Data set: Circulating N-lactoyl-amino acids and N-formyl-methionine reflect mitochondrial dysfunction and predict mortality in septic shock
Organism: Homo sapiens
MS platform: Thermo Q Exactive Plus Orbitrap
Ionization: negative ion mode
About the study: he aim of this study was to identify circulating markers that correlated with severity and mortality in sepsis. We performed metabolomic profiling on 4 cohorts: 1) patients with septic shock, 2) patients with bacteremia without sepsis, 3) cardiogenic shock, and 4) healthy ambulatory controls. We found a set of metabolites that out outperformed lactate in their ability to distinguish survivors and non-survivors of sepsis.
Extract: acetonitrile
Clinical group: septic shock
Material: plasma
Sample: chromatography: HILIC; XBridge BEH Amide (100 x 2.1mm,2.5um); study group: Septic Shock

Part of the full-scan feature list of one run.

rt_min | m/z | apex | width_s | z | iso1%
6.12 | 143.991 | 1.7e5 | 6 | - | -
6.14 | 450.980 | 5.1e5 | 25 | - | -
6.14 | 606.971 | 3.6e5 | 13 | - | -
6.14 | 265.017 | 1.8e5 | 20 | - | -
6.14 | 109.986 | 1.3e5 | 6 | - | -
6.14 | 101.011 | 1.2e5 | 17 | - | -
6.16 | 141.029 | 6.9e5 | 18 | - | -
6.16 | 141.004 | 6.5e5 | 21 | - | -
6.16 | 688.974 | 4.6e5 | 18 | 2 | 43
6.16 | 884.956 | 3.0e5 | 24 | - | -
6.16 | 371.015 | 1.8e5 | 9 | - | -
6.16 | 360.990 | 1.6e5 | 17 | - | -
6.16 | 99.020 | 1.0e5 | 9 | - | -
6.18 | 676.993 | 3.4e5 | 8 | - | -
6.18 | 698.998 | 2.7e5 | 8 | - | -
6.18 | 73.002 | 1.7e5 | 16 | - | -
6.20 | 614.986 | 9.2e5 | 22 | - | -
6.20 | 82.003 | 9.1e5 | 7 | - | -
6.20 | 142.996 | 7.7e5 | 36 | - | -
6.20 | 532.983 | 6.9e5 | 28 | - | -
6.20 | 628.477 | 4.7e5 | 9 | - | -
6.20 | 305.000 | 4.2e5 | 17 | - | -
6.20 | 885.965 | 4.0e5 | 14 | - | -
6.20 | 838.043 | 3.3e5 | 9 | 2 | 79
6.20 | 575.495 | 3.1e5 | 14 | - | -
6.20 | 374.015 | 2.7e5 | 36 | - | -
6.20 | 966.959 | 2.6e5 | 17 | - | -
6.20 | 862.506 | 2.3e5 | 8 | - | -
6.20 | 850.524 | 2.2e5 | 7 | - | -
6.20 | 770.977 | 1.7e5 | 16 | - | -
6.20 | 469.365 | 1.4e5 | 24 | - | -
6.20 | 718.046 | 1.4e5 | 7 | - | -
6.20 | 595.492 | 1.0e5 | 8 | - | -
6.21 | 141.035 | 9.7e5 | 21 | - | -
6.21 | 387.047 | 9.4e5 | 34 | - | -
6.21 | 127.997 | 8.7e5 | 38 | - | -
6.21 | 140.993 | 7.6e5 | 7 | - | -
6.21 | 778.992 | 6.5e5 | 16 | - | -
6.21 | 803.962 | 6.3e5 | 10 | - | -
6.21 | 657.499 | 5.7e5 | 9 | - | -
6.21 | 304.850 | 5.5e5 | 18 | - | -
6.21 | 469.064 | 5.5e5 | 33 | - | -
6.21 | 616.497 | 5.2e5 | 9 | 2 | 48
6.21 | 710.480 | 5.2e5 | 8 | - | -
6.21 | 469.057 | 4.7e5 | 9 | - | -
6.21 | 751.482 | 4.6e5 | 10 | 2 | 65
6.21 | 635.991 | 4.4e5 | 8 | - | -
6.21 | 106.986 | 4.2e5 | 16 | - | -
6.21 | 792.483 | 3.8e5 | 11 | - | -
6.21 | 914.985 | 3.7e5 | 8 | 2 | 64
6.21 | 763.462 | 3.2e5 | 7 | 2 | 56
6.21 | 815.943 | 3.1e5 | 8 | - | -
6.21 | 897.945 | 3.0e5 | 9 | - | -
6.21 | 729.975 | 2.8e5 | 14 | - | -
6.21 | 108.007 | 2.8e5 | 24 | - | -
6.21 | 305.052 | 2.6e5 | 11 | - | -
6.21 | 553.988 | 2.6e5 | 15 | - | -
6.21 | 950.926 | 2.4e5 | 13 | - | -
6.21 | 468.695 | 2.0e5 | 7 | - | -
6.21 | 82.114 | 1.7e5 | 7 | - | -
6.21 | 328.000 | 1.7e5 | 17 | - | -
6.21 | 331.000 | 1.7e5 | 24 | - | -
6.21 | 305.083 | 1.6e5 | 10 | - | -
6.21 | 881.049 | 1.5e5 | 7 | - | -
6.21 | 226.027 | 1.4e5 | 15 | - | -
6.23 | 791.982 | 9.5e5 | 9 | - | -
6.23 | 798.045 | 8.8e5 | 10 | - | -
6.23 | 832.983 | 7.5e5 | 9 | 2 | 51
6.23 | 862.003 | 6.6e5 | 8 | - | -
6.23 | 727.019 | 6.0e5 | 6 | - | -
6.23 | 780.503 | 4.6e5 | 8 | - | -
6.23 | 533.991 | 4.6e5 | 13 | - | -
6.23 | 768.020 | 4.5e5 | 7 | - | -
6.23 | 721.959 | 4.5e5 | 10 | - | -
6.23 | 545.972 | 4.4e5 | 6 | - | -
6.23 | 386.775 | 4.0e5 | 9 | - | -
6.23 | 79.451 | 3.7e5 | 8 | - | -
6.23 | 616.020 | 3.5e5 | 7 | - | -
6.23 | 874.486 | 3.0e5 | 7 | - | -
6.23 | 73.002 | 2.9e5 | 6 | - | -
6.23 | 804.465 | 2.7e5 | 7 | - | -
6.23 | 967.966 | 2.5e5 | 14 | - | -
6.23 | 673.028 | 2.5e5 | 36 | - | -
6.23 | 856.944 | 2.1e5 | 17 | - | -
6.23 | 639.956 | 2.1e5 | 8 | - | -
6.23 | 809.523 | 1.7e5 | 7 | - | -
6.23 | 727.522 | 1.7e5 | 8 | - | -
6.23 | 811.979 | 1.6e5 | 8 | - | -
6.23 | 565.968 | 1.6e5 | 13 | - | -
6.23 | 88.563 | 1.6e5 | 13 | - | -
6.23 | 70.451 | 1.5e5 | 13 | - | -
6.23 | 91.225 | 1.4e5 | 6 | - | -
6.25 | 586.974 | 9.1e5 | 16 | - | -
6.25 | 762.960 | 8.8e5 | 17 | 1 | 20
6.25 | 223.011 | 8.5e5 | 38 | - | -
6.25 | 70.340 | 7.6e5 | 8 | - | -
6.25 | 873.984 | 7.1e5 | 7 | - | -
6.25 | 680.958 | 6.5e5 | 21 | - | -
6.25 | 809.022 | 5.5e5 | 7 | - | -
6.25 | 698.500 | 5.0e5 | 10 | - | -
6.25 | 955.986 | 4.7e5 | 6 | - | -
6.25 | 739.501 | 4.4e5 | 8 | - | -
6.25 | 860.995 | 4.0e5 | 16 | - | -
6.25 | 944.006 | 3.3e5 | 6 | - | -
6.25 | 821.504 | 3.1e5 | 6 | - | -
6.25 | 686.017 | 3.1e5 | 10 | - | -
6.25 | 879.546 | 3.1e5 | 8 | 2 | 161
6.25 | 587.476 | 3.0e5 | 7 | - | -
6.25 | 647.972 | 3.0e5 | 17 | 2 | 45
6.25 | 845.465 | 1.8e5 | 17 | - | -
6.25 | 636.043 | 1.7e5 | 8 | - | -
6.25 | 645.017 | 1.7e5 | 9 | - | -
6.25 | 802.954 | 1.6e5 | 13 | - | -
6.25 | 442.993 | 1.3e5 | 13 | - | -
6.27 | 594.990 | 4.3e5 | 13 | - | -
6.27 | 97.027 | 3.3e5 | 11 | - | -
6.27 | 81.991 | 3.1e5 | 29 | - | -
6.27 | 782.957 | 2.3e5 | 7 | - | -
6.27 | 920.547 | 2.3e5 | 8 | - | -
6.27 | 126.006 | 1.9e5 | 36 | - | -
6.27 | 124.998 | 1.7e5 | 21 | - | -
6.27 | 109.986 | 1.6e5 | 6 | - | -
6.27 | 453.017 | 1.6e5 | 7 | - | -
6.27 | 272.013 | 1.5e5 | 16 | - | -
6.29 | 82.003 | 9.0e5 | 7 | - | -
6.29 | 631.001 | 2.0e5 | 5 | - | -
6.31 | 745.050 | 9.1e5 | 6 | - | -
6.31 | 236.065 | 7.2e5 | 5 | - | -
6.31 | 769.012 | 6.6e5 | 5 | 1 | 46
6.31 | 621.036 | 6.4e5 | 5 | - | -
6.31 | 687.008 | 5.4e5 | 3 | 1 | 28
6.31 | 483.134 | 4.2e5 | 5 | - | -
6.31 | 539.034 | 3.1e5 | 6 | - | -
6.31 | 703.040 | 2.9e5 | 3 | - | -
6.31 | 598.955 | 2.7e5 | 24 | - | -
6.31 | 283.029 | 1.8e5 | 3 | - | -
6.31 | 238.093 | 1.1e5 | 6 | - | -
6.33 | 119.035 | 8.7e5 | 12 | - | -
6.33 | 413.171 | 7.9e5 | 7 | - | -
6.33 | 113.024 | 7.6e5 | 6 | - | -
6.33 | 181.072 | 7.1e5 | 5 | - | -
6.33 | 71.014 | 7.0e5 | 6 | - | -
6.33 | 85.005 | 6.3e5 | 44 | - | -
6.33 | 73.030 | 6.2e5 | 32 | - | -
6.33 | 143.035 | 5.7e5 | 3 | - | -
6.33 | 104.036 | 5.5e5 | 7 | - | -
6.33 | 693.059 | 4.3e5 | 5 | - | -
6.33 | 125.025 | 4.1e5 | 3 | - | -
6.33 | 118.041 | 4.0e5 | 12 | - | -
6.33 | 74.024 | 3.7e5 | 6 | - | -
6.33 | 649.095 | 3.5e5 | 3 | - | -
6.33 | 229.094 | 3.4e5 | 11 | - | -
6.33 | 671.077 | 3.4e5 | 5 | - | -
6.33 | 117.018 | 2.9e5 | 7 | - | -
6.33 | 97.030 | 2.7e5 | 3 | - | -
6.33 | 395.056 | 2.5e5 | 3 | - | -
6.33 | 605.006 | 2.4e5 | 5 | - | -
6.33 | 127.052 | 2.2e5 | 5 | - | -
6.33 | 123.048 | 2.1e5 | 3 | - | -
6.33 | 357.030 | 2.1e5 | 5 | - | -
6.33 | 227.005 | 2.0e5 | 3 | - | -
6.33 | 83.014 | 1.9e5 | 6 | - | -
6.33 | 116.072 | 1.8e5 | 28 | - | -
6.33 | 115.040 | 1.7e5 | 7 | - | -
6.33 | 101.011 | 1.5e5 | 3 | - | -
6.33 | 253.032 | 1.5e5 | 5 | - | -
6.33 | 95.014 | 1.5e5 | 6 | - | -
6.33 | 695.058 | 1.3e5 | 3 | - | -
6.33 | 212.065 | 1.2e5 | 3 | - | -
6.33 | 124.040 | 1.2e5 | 22 | - | -
6.35 | 147.030 | 4.4e5 | 7 | - | -
6.35 | 368.977 | 4.1e5 | 29 | - | -
6.35 | 155.046 | 3.6e5 | 10 | - | -
6.35 | 457.031 | 2.1e5 | 5 | - | -
6.35 | 105.019 | 1.9e5 | 4 | - | -
6.35 | 176.044 | 1.6e5 | 7 | - | -
6.35 | 367.105 | 1.5e5 | 5 | - | -
6.35 | 283.264 | 1.4e5 | 7 | - | -
6.35 | 173.957 | 1.4e5 | 5 | - | -
6.35 | 131.083 | 1.2e5 | 4 | - | -
6.35 | 90.019 | 1.2e5 | 15 | - | -
6.35 | 102.020 | 1.0e5 | 4 | - | -
6.35 | 158.989 | 9.1e4 | 19 | - | -
6.35 | 410.124 | 8.9e4 | 5 | - | -
6.35 | 82.954 | 7.6e4 | 12 | - | -
6.37 | 396.115 | 8.3e5 | 6 | - | -
6.37 | 286.974 | 4.4e5 | 11 | 1 | 6
6.37 | 126.905 | 3.3e5 | 20 | - | -
6.37 | 80.012 | 1.7e5 | 11 | - | -
6.37 | 191.056 | 1.0e5 | 10 | - | -
6.37 | 163.025 | 9.5e4 | 11 | - | -
6.37 | 109.041 | 9.1e4 | 23 | - | -
6.37 | 391.123 | 7.6e4 | 8 | - | -
6.37 | 373.126 | 7.3e4 | 5 | - | -
6.37 | 84.991 | 6.4e4 | 11 | - | -
6.37 | 323.092 | 5.4e4 | 5 | - | -
6.39 | 204.971 | 6.2e5 | 11 | - | -
6.39 | 164.978 | 2.1e5 | 11 | - | -
6.39 | 270.943 | 1.7e5 | 10 | - | -
6.39 | 248.973 | 8.9e4 | 19 | - | -
